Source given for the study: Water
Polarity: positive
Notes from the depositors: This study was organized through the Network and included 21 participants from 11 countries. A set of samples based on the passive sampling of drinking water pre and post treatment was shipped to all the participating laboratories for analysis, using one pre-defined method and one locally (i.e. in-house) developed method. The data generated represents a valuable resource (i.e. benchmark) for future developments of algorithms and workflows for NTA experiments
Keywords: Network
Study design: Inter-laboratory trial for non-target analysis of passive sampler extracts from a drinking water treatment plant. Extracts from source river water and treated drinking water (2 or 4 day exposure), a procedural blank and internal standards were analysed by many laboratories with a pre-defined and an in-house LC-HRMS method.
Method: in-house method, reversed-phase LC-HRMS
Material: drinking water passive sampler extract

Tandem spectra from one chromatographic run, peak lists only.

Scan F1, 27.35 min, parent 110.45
57.9337;100
71.9285;51
72.9357;44
58.0642;35
59.9296;32
55.9328;24
62.9278;24
59.0730;14
89.9385;12
81.9355;12
81.9380;9
98.9599;7
80.0479;6
64.9246;5
67.9337;5
51.0226;5
77.0371;5
61.9261;4

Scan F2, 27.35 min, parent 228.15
91.0536;100
91.0509;88
55.0522;86
93.0674;78
105.0693;76
77.0371;76
119.0837;68
133.0992;62
105.0649;60
143.0835;57
79.0525;53
131.0839;53
81.0673;49
81.0698;48
95.0826;47
145.0990;44
57.0693;43
157.0989;42

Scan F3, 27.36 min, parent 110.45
57.9337;100
71.9285;49
72.9357;46
59.9296;41
58.0642;40
55.9338;24
62.9278;23
59.0719;17
81.9367;10
98.9599;9
89.9398;8
89.9371;8
64.9257;6
77.0371;6
65.0366;5
67.9337;5
80.0466;4
83.9363;4

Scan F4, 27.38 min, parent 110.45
57.9337;100
72.9357;49
71.9297;47
58.0642;44
59.9296;33
62.9278;27
55.9328;25
59.0719;15
81.9367;12
89.9385;10
98.9599;9
64.9268;7
67.9337;6
77.0383;6
80.0479;4
77.0359;4
83.9363;4
56.9410;4

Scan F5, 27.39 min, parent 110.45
57.9337;100
71.9273;45
72.9357;44
58.0642;41
59.9285;31
62.9278;24
55.9328;23
59.0719;13
89.9385;10
81.9355;9
77.0359;8
64.9257;7
98.9599;7
67.9326;6
83.9363;4
91.0523;4

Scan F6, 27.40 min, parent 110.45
57.9337;100
71.9285;46
72.9357;44
58.0642;37
59.9285;35
55.9339;22
62.9289;21
59.0720;15
81.9355;11
89.9385;9
98.9599;7
77.0359;6
67.9338;6
91.0537;5
64.9269;5
64.9246;5
80.0492;4
83.9376;4

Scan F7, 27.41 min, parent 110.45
57.9337;100
72.9357;48
71.9285;43
59.9296;37
58.0642;34
62.9278;25
55.9339;18
59.0720;16
81.9368;11
89.9385;9
98.9599;7
77.0384;7
77.0359;6
83.9363;6
91.0537;6
64.9246;5
67.9338;5
80.0492;5

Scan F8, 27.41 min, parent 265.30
256.2966;100
117.0655;96
117.0701;82
256.3011;80
57.0683;77
119.0822;76
55.0533;72
243.1704;67
105.0664;66
119.0853;64
145.0991;54
133.1009;50
157.1007;49
143.0802;49
173.0928;48
109.1006;45
95.0840;44
93.0674;43

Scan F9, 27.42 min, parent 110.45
57.9338;100
71.9285;54
72.9357;42
58.0642;34
59.9286;32
62.9289;25
55.9339;20
59.0720;14
81.9355;11
89.9385;10
77.0371;7
64.9258;6
98.9586;6
98.9613;6
67.9326;5
83.9363;5
61.9262;4
80.0479;4

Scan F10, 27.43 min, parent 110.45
57.9338;100
71.9285;55
58.0642;48
72.9357;46
59.9296;34
62.9278;29
55.9328;23
59.0709;17
89.9385;12
81.9355;11
98.9586;7
77.0371;7
80.0479;6
67.9326;6
64.9246;5
53.0377;5
64.9269;5
61.9262;5

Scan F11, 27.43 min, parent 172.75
91.0537;100
71.9273;93
72.9357;86
135.0434;76
62.9289;74
89.9385;74
107.0471;62
119.0822;57
115.0525;57
135.0385;57
77.0371;54
57.0683;52
105.0693;52
105.0664;50
55.0543;46
55.0522;45
71.9309;45
129.0681;42

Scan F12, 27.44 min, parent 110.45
57.9338;100
71.9286;58
58.0642;41
72.9358;41
59.9286;32
62.9278;30
55.9328;23
59.0720;19
89.9386;11
81.9368;11
77.0384;9
98.9600;8
64.9258;6
91.0511;5
65.0367;5
67.9338;5
51.0226;5
83.9364;4

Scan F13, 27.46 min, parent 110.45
57.9338;100
71.9286;51
58.0642;42
72.9358;37
59.9297;34
62.9290;24
55.9328;23
59.0720;16
81.9368;10
98.9600;9
89.9372;8
64.9258;7
77.0372;6
67.9338;6
83.9351;5
83.9377;5
91.0537;4
61.9262;4

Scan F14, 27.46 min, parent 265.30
243.1728;100
243.1684;82
256.3058;57
119.0838;55
117.0717;53
256.2990;52
105.0679;49
105.0708;45
145.1009;45
95.0827;44
57.0683;44
117.0671;43
243.1815;41
119.0808;41
55.0523;39
143.0803;38
241.1214;38
213.1304;37

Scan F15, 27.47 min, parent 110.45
57.9337;100
72.9357;45
71.9285;45
58.0642;36
59.9296;34
62.9278;30
55.9338;24
59.0719;15
89.9385;9
81.9367;9
98.9599;8
81.9342;8
77.0383;7
77.0359;7
64.9268;6
91.0509;5
67.9337;5

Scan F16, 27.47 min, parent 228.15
91.0523;100
105.0692;92
77.0383;91
119.0837;73
55.0522;73
105.0664;69
93.0687;60
55.0543;57
143.0818;52
81.0685;50
107.0834;49
129.0697;44
79.0524;44
145.0990;42
133.1008;40
95.0826;39
57.0693;38
159.1131;38

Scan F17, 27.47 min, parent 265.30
243.1747;100
256.2965;93
57.0682;80
145.0973;76
119.0822;71
117.0700;67
117.0670;66
241.1190;61
105.0678;57
201.0898;54
159.1166;53
241.1233;50
131.0823;50
121.1006;48
105.0649;47
157.0972;47
105.0707;47
107.0805;45

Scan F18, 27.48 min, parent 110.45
57.9337;100
71.9285;45
72.9357;41
59.9296;34
58.0642;32
62.9278;22
55.9338;21
59.0719;12
81.9367;12
89.9385;10
98.9599;8
91.0523;5
77.0371;5
80.0479;5
64.9257;5
67.9337;5
83.9350;4

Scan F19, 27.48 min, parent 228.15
91.0536;100
105.0678;89
55.0533;80
77.0371;75
119.0822;70
119.0852;64
133.0992;59
93.0660;59
57.0693;58
93.0687;56
107.0848;54
145.0990;54
79.0512;50
55.0553;49
129.0681;46
67.0537;46
67.0514;44
81.0685;43

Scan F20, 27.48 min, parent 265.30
243.1725;100
57.0693;86
131.0823;74
145.0973;73
256.2965;70
241.1190;67
117.0685;65
105.0664;62
119.0822;60
117.0655;53
107.0819;52
81.0698;50
81.0673;50
119.0868;49
256.2920;49
157.1007;48
55.0522;47
145.1024;46

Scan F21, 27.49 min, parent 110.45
57.9337;100
72.9357;40
71.9285;40
58.0642;32
59.9285;30
62.9278;24
55.9338;23
59.0719;13
81.9355;10
89.9385;8
77.0359;7
98.9599;6
64.9257;5
67.9337;5
77.0396;5
80.0504;4
91.0550;4

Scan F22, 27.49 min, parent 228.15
91.0523;100
119.0822;81
105.0693;77
91.0550;76
93.0687;72
77.0371;71
157.0972;70
105.0664;68
55.0522;64
133.0992;52
57.0672;51
79.0525;51
69.0689;50
107.0834;49
95.0826;49
81.0673;48
131.0823;48
117.0670;48

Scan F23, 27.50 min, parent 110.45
57.9337;100
71.9285;45
72.9357;42
58.0642;33
59.9296;29
62.9278;26
55.9328;21
59.0719;14
89.9398;9
81.9367;8
81.9342;8
98.9599;7
77.0383;7
64.9268;5
64.9246;5
91.0536;4
67.9337;4
61.9261;4

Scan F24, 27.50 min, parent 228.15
91.0523;100
77.0383;85
105.0693;75
119.0852;75
55.0522;75
55.0553;73
93.0660;69
95.0854;60
131.0823;57
67.0537;56
81.0673;56
79.0525;54
57.0693;51
107.0834;49
133.0992;48
143.0852;47
83.0473;46
145.0956;46

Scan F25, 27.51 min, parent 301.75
133.0652;100
145.0990;96
131.0823;95
105.0693;72
69.0689;71
119.0837;61
109.1005;55
121.1006;55
171.1147;53
119.0868;51
131.0855;50
147.1133;48
107.0834;48
105.0721;46
299.2028;46
55.0522;45
133.0571;45
133.0976;44

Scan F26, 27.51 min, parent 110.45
57.9337;100
71.9285;54
72.9357;43
58.0642;40
59.9296;35
62.9278;26
55.9339;23
59.0720;13
81.9368;11
89.9385;10
77.0371;7
98.9599;7
64.9257;6
51.0216;5
98.9572;5
64.9280;5
67.9326;4
91.0537;4

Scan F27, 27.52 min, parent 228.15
77.0371;100
91.0537;95
55.0522;90
119.0822;85
105.0664;84
105.0693;82
91.0510;79
93.0674;68
145.0974;64
131.0808;62
67.0537;62
79.0537;61
147.1133;57
81.0673;57
133.0992;51
143.0819;48
117.0686;47
95.0840;47

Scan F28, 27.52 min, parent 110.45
57.9337;100
71.9285;44
58.0642;39
59.9296;37
72.9369;35
62.9278;28
55.9339;22
59.0720;13
81.9355;11
89.9398;8
98.9599;7
64.9257;7
67.9326;6
77.0384;5
61.9273;4
100.9573;4

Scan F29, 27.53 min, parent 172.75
91.0523;100
62.9267;78
72.9357;73
105.0679;67
71.9285;64
89.9372;62
107.0471;52
135.0418;52
89.9412;51
57.0693;49
119.0822;48
77.0384;48
115.0525;48
55.0522;47
64.9246;43
135.0450;43
129.0681;40
112.9540;39

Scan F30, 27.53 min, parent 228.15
91.0523;100
77.0384;75
105.0693;72
105.0664;71
93.0674;66
81.0673;65
119.0822;60
77.0359;60
95.0827;59
55.0543;57
57.0693;56
119.0853;56
107.0834;55
55.0512;49
159.1149;48
79.0537;48
131.0824;46
133.0976;44

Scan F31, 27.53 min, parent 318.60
310.3096;100
310.3047;72
311.3120;24
312.3582;17
312.3632;17
311.3046;17
267.2626;16
311.3170;16
310.2899;13
310.3269;13
267.2672;11
121.0992;11
107.0834;11
119.0822;11
105.0693;11
164.8737;10
98.9823;10
145.1008;10

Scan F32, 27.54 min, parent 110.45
57.9338;100
71.9286;50
72.9358;41
58.0642;40
59.9297;31
55.9328;21
62.9278;21
59.0709;12
59.0731;11
81.9355;9
89.9386;8
98.9586;7
77.0372;7
64.9258;6
67.9338;5
80.0467;4

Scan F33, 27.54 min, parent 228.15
91.0524;100
77.0372;84
55.0533;77
93.0661;74
105.0679;73
93.0688;73
119.0823;72
95.0855;66
79.0538;66
131.0841;65
81.0686;61
107.0835;56
67.0526;55
95.0827;53
145.0992;49
57.0694;47
143.0853;47
129.0682;43

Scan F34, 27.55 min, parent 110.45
57.9338;100
71.9286;40
58.0642;35
72.9358;34
59.9286;26
62.9278;21
55.9328;18
59.0709;13
89.9372;9
81.9368;8
98.9628;6
98.9586;5
64.9247;5
77.0384;5
80.0480;5

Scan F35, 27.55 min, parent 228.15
105.0679;100
93.0675;89
55.0533;85
119.0823;84
91.0510;81
77.0372;79
91.0537;77
79.0525;70
131.0825;67
67.0526;54
133.0977;52
81.0674;51
129.0682;49
57.0683;48
131.0857;48
91.0564;47
145.0992;47
107.0835;44

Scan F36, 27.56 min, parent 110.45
57.9338;100
71.9286;52
72.9358;41
58.0642;39
59.9297;34
62.9279;24
55.9339;22
59.0731;12
81.9356;10
89.9386;9
98.9614;7
77.0372;7
67.9338;5
83.9351;5
64.9247;5
64.9269;5
80.0468;4
55.0533;4

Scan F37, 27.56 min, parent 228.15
55.0533;100
105.0665;94
105.0694;92
91.0524;90
131.0841;86
93.0675;79
77.0372;78
93.0702;75
145.0975;72
119.0839;65
79.0513;63
79.0538;62
81.0674;61
55.0512;60
95.0869;59
129.0682;57
117.0672;53
67.0527;50

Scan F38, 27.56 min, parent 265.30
243.1750;100
243.1684;96
256.3036;77
105.0679;68
256.2991;66
129.0667;64
145.0975;62
171.1149;58
241.1171;57
157.0974;54
119.0823;50
143.0820;47
243.1794;46
256.2923;46
55.0533;46
57.0694;45
131.0825;45
213.1222;44

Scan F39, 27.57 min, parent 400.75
283.2628;100
284.2703;16
284.2656;16
372.3388;12
372.3470;12
284.2608;11
109.0992;9
372.3524;8
310.3099;7
95.0828;7
121.0977;6
310.3025;6
373.1926;6
131.0841;5
327.0777;5
175.1120;5
187.1076;5
119.0823;5

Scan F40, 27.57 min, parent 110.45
57.9338;100
71.9286;49
72.9358;45
58.0642;32
59.9286;32
55.9339;25
62.9279;23
59.0720;14
81.9356;11
89.9386;7
98.9586;7
77.0372;7
64.9258;5
80.0480;5
67.9338;5
91.0537;5
65.0378;4

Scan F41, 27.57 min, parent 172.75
91.0524;100
62.9290;98
105.0679;98
62.9267;93
89.9399;92
71.9274;89
135.0419;79
89.9373;77
72.9358;76
91.0497;68
107.0472;66
105.0651;64
77.0384;55
67.0527;53
55.0533;51
119.0854;50
57.0683;49
126.9636;48

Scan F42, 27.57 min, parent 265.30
243.1750;100
243.1706;98
256.2946;77
159.1168;72
157.0991;71
119.0854;63
145.0975;60
105.0679;59
131.0841;58
95.0855;55
241.1193;52
173.0929;50
185.1311;49
133.0637;48
117.0687;47
243.1794;47
143.0871;46
142.0779;45

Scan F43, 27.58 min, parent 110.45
57.9338;100
71.9286;54
72.9358;49
58.0642;38
59.9297;36
62.9279;27
55.9339;24
59.0720;11
81.9356;9
89.9373;8
98.9614;8
89.9399;8
77.0372;7
67.9338;6
81.9394;6
83.9364;6
61.9262;6
64.9247;5

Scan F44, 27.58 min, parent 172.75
62.9267;100
91.0524;96
72.9358;92
89.9373;89
62.9290;83
71.9286;82
135.0403;81
105.0679;73
135.0435;73
107.0472;70
57.0694;64
55.0533;63
77.0384;62
105.0708;61
119.0839;57
112.9541;55
64.9258;54
135.0468;52

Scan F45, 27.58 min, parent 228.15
91.0537;100
77.0384;99
93.0689;96
119.0839;94
55.0523;90
91.0511;89
105.0665;85
105.0708;81
55.0544;79
145.0975;70
79.0526;69
107.0821;69
131.0825;68
131.0857;66
133.0993;65
81.0686;61
67.0527;59
128.0606;58

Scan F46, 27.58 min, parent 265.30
243.1750;100
119.0823;79
155.0838;69
145.1009;67
256.3013;63
185.1292;62
55.0523;61
105.0694;59
143.0820;58
57.0683;58
256.2946;58
131.0873;55
243.1794;54
128.0606;53
71.0845;52
131.0825;51
133.0605;50
256.3080;49

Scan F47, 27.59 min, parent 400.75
283.2628;100
284.2679;20
372.3470;19
372.3388;13
373.3445;5
373.3554;4

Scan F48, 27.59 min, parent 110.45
57.9338;100
71.9286;45
72.9370;40
59.9286;31
58.0653;30
62.9279;24
55.9339;22
59.0720;14
81.9368;10
89.9386;10
98.9586;8
64.9269;7
83.9351;6
77.0372;5
91.0537;4
67.9338;4

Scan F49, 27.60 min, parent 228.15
77.0372;100
55.0533;97
119.0839;87
91.0524;87
105.0665;85
57.0683;71
129.0667;70
131.0825;70
93.0689;67
107.0835;61
79.0526;60
145.0992;58
131.0857;57
81.0686;55
107.0487;54
67.0527;53
133.1010;52
57.0704;50

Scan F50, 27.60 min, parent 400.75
283.2628;100
372.3470;18
284.2632;17
373.3499;5
57.0683;4
309.2770;4

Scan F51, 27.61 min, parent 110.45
57.9337;100
71.9285;54
72.9357;45
58.0642;37
59.9296;32
62.9278;26
55.9338;22
59.0730;11
89.9385;10
98.9599;9
81.9355;9
77.0359;6
64.9257;5
67.9326;5
83.9350;5
77.0383;5
80.0479;5
61.9262;4

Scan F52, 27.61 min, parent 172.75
62.9267;100
91.0536;92
72.9357;82
89.9385;81
71.9273;79
135.0401;72
105.0678;65
135.0434;64
107.0471;60
77.0371;60
55.0533;59
105.0707;58
119.0853;53
112.9539;53
57.0682;50
64.9257;49
115.0525;47
126.9682;44

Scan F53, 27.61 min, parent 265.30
119.0822;100
256.2965;87
131.0823;82
243.1704;79
145.0974;77
133.0636;71
243.1747;70
129.0665;69
57.0682;65
105.0678;64
243.1660;63
121.0991;63
119.0791;60
159.1131;57
185.1270;55
69.0678;55
201.0899;55
109.0976;54

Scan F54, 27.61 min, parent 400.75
283.2602;100
283.2649;95
372.3438;21
284.2652;20
309.2742;9
372.3547;8
372.3330;7
284.2747;7
373.3495;5
373.3441;4

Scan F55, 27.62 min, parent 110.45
57.9337;100
71.9285;39
58.0642;35
59.9296;35
72.9357;33
62.9278;25
55.9328;21
59.0719;9
89.9385;8
81.9355;8
98.9599;8
77.0371;6
64.9257;6
67.9326;5
77.0396;4
80.0467;4

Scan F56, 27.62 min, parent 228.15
93.0688;100
77.0371;97
105.0693;86
91.0536;84
119.0837;83
91.0510;83
55.0533;82
129.0665;76
105.0664;73
131.0839;68
95.0840;67
81.0698;63
57.0682;54
145.0990;54
67.0549;53
107.0863;52
67.0526;52
133.0976;52

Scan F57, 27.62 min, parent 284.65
60.0797;100
57.0682;24
71.0844;10
58.0642;9
258.1338;5

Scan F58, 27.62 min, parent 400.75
283.2625;100
284.2629;18
372.3465;18
372.3520;17
284.2723;14
372.3357;12
309.2767;12
309.2717;10
373.3523;6
309.2668;5
372.3601;5
57.0682;4
310.3145;4
285.2674;4

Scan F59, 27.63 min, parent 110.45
57.9337;100
71.9285;44
72.9357;36
58.0642;33
59.9296;32
62.9278;24
55.9328;21
59.0720;11
81.9368;8
89.9372;8
98.9599;7
67.9338;6
77.0371;5
64.9257;5

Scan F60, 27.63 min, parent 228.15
91.0510;100
55.0533;89
77.0359;85
105.0664;85
119.0837;84
93.0674;81
77.0384;74
131.0824;72
93.0701;69
79.0525;69
81.0686;67
107.0834;63
129.0681;62
67.0526;60
133.0976;58
143.0836;53
145.0974;53
145.1008;52

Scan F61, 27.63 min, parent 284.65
60.0797;100
57.0693;24
258.1339;9
71.0844;9
58.0642;8
258.1293;7
182.1630;7
182.1592;6

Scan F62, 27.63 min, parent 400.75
283.2626;100
309.2792;21
372.3493;19
284.2676;18
309.2718;18
309.2841;15
284.2582;11
309.2668;8
309.2891;8
284.2771;6
310.2725;6
327.0774;6
310.2774;6
309.2940;6
373.3496;6
107.0834;4
57.0693;4
310.2849;4

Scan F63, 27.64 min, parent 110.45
57.9337;100
71.9285;41
72.9357;33
58.0642;30
59.9296;27
62.9278;22
55.9338;20
81.9355;10
59.0720;9
89.9385;7
98.9599;6
64.9257;6
77.0359;5
80.0479;5
67.9338;4

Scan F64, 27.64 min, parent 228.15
77.0384;100
55.0533;84
119.0853;81
105.0664;78
93.0674;66
91.0510;64
67.0526;61
120.0539;55
81.0673;54
79.0512;52
145.0991;50
157.0972;50
57.0683;48
143.0819;47
69.0690;47
129.0665;46
131.0824;45
95.0854;44

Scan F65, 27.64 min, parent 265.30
258.1361;100
182.1611;96
256.3011;70
256.2966;64
182.1649;59
119.0837;59
145.0974;56
121.0976;51
105.0678;51
109.0962;48
185.1309;47
121.1007;44
95.0827;43
142.0744;43
140.1133;43
133.0992;43
145.1008;42
69.0690;42

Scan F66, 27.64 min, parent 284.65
60.0797;100
57.0693;20
258.1339;13
258.1293;11
182.1630;7
71.0844;6
71.0868;5
58.0642;5
71.0821;5

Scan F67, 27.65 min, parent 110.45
57.9338;100
72.9358;42
71.9286;39
58.0642;34
59.9297;30
62.9290;25
55.9339;19
59.0720;13
81.9368;8
89.9372;8
98.9586;7
77.0384;6
64.9258;6
80.0493;5
83.9364;5
80.0467;4

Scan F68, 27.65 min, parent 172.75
77.0372;100
105.0305;88
89.9386;43
71.9286;43
135.0419;40
91.0524;39
72.9358;38
62.9267;37
62.9290;37
71.9262;32
105.0694;26
126.9652;25
107.0458;24
64.9258;24
119.0823;23
57.0683;23
115.0526;23
79.0538;22

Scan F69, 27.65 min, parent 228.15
105.0694;100
91.0537;93
105.0665;90
119.0823;83
55.0533;82
77.0372;77
93.0675;70
79.0513;67
79.0538;63
81.0674;62
55.0512;61
107.0821;58
145.0992;58
133.0977;52
95.0841;48
131.0825;48
157.0991;43
129.0666;42

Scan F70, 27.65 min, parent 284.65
60.0798;100
57.0694;25
258.1341;24
182.1631;15
71.0833;7
260.1318;7
260.1273;5
58.0642;5

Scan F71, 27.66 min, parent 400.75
283.2628;100
309.2745;40
309.2794;38
372.3469;29
284.2632;24
309.2844;23
284.2679;22
372.3333;11
372.3577;11
310.2827;11
309.2918;9
123.1144;9
69.0679;8
149.0576;8
81.0686;8
310.2728;7
241.1192;7
397.2362;7

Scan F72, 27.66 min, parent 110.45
57.9338;100
71.9286;47
72.9358;32
58.0642;29
59.9297;29
62.9278;22
55.9339;21
59.0709;12
59.0731;11
81.9368;9
89.9386;8
98.9600;7
64.9258;6
83.9351;5
77.0372;5
80.0480;5
67.9338;4

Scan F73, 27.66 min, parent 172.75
77.0359;100
105.0320;71
72.9370;46
62.9267;46
89.9372;44
71.9274;44
71.9297;36
91.0524;33
105.0665;31
55.0523;30
64.9269;28
135.0419;27
57.0694;26
107.0487;26
126.9652;24
57.0672;24
112.9526;22
119.0838;21

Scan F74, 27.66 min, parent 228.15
77.0372;100
91.0524;79
119.0823;77
93.0702;74
55.0533;72
79.0513;65
93.0675;63
67.0515;57
57.0694;56
105.0708;56
131.0857;56
105.0679;55
129.0666;53
91.0551;51
157.0991;50
129.0698;48
117.0671;48
81.0699;47
